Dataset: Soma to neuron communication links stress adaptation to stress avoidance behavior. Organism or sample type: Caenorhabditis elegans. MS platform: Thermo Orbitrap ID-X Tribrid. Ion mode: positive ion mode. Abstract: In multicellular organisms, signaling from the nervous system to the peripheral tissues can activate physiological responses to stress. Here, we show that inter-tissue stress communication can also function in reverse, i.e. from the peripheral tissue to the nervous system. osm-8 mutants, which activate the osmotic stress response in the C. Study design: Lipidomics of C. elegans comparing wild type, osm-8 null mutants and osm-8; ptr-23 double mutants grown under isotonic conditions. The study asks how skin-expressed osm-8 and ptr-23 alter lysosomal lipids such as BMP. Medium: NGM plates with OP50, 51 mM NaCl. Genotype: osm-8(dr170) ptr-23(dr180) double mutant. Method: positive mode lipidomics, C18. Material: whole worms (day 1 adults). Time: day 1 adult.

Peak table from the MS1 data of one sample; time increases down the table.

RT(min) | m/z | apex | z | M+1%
14.21 | 730.5381 | 3.0e5 | - | -
14.21 | 773.5873 | 2.9e5 | - | -
14.21 | 774.5403 | 2.8e5 | - | -
14.21 | 786.5307 | 2.6e5 | 1 | 77
14.21 | 1408.0030 | 2.5e5 | - | -
14.21 | 551.3274 | 2.4e5 | - | -
14.23 | 1325.8995 | 1.4e6 | - | -
14.23 | 1463.0622 | 1.2e6 | 1 | 109
14.23 | 680.4300 | 7.4e5 | 1 | 43
14.23 | 663.4061 | 7.0e5 | - | -
14.23 | 684.5560 | 5.3e5 | - | -
14.23 | 808.6207 | 4.6e5 | - | -
14.23 | 680.5407 | 3.0e5 | - | -
14.23 | 694.4942 | 2.9e5 | - | -
14.23 | 468.3891 | 2.4e5 | - | -
14.23 | 847.6160 | 1.9e5 | - | -
14.26 | 1439.0848 | 8.9e5 | 1 | 56
14.26 | 741.5775 | 4.9e5 | 1 | 37
14.26 | 1380.9841 | 3.7e5 | 1 | 114
14.26 | 728.5574 | 3.6e5 | - | -
14.26 | 729.5615 | 3.4e5 | - | -
14.26 | 1070.7566 | 2.5e5 | - | -
14.26 | 1475.0613 | 2.2e5 | - | -
14.28 | 759.6142 | 3.3e5 | - | -
14.28 | 802.5964 | 2.9e5 | - | -
14.28 | 724.5158 | 2.1e5 | - | -
14.28 | 627.5917 | 1.7e5 | - | -
14.31 | 770.5696 | 1.5e6 | 1 | 59
14.31 | 797.6139 | 6.8e5 | 1 | 47
14.31 | 1325.9998 | 4.9e5 | 1 | 92
14.31 | 1304.0178 | 4.0e5 | 1 | 100
14.31 | 644.6189 | 3.3e5 | - | -
14.33 | 1321.0441 | 8.3e5 | 1 | 80
14.33 | 1350.0792 | 4.7e5 | - | -
14.33 | 497.5291 | 3.2e5 | - | -
14.33 | 740.5206 | 2.4e5 | - | -
14.33 | 771.6090 | 1.6e5 | - | -
14.33 | 1492.1302 | 1.5e5 | - | -
14.33 | 771.6355 | 1.5e5 | - | -
14.36 | 684.6136 | 1.3e6 | 1 | 46
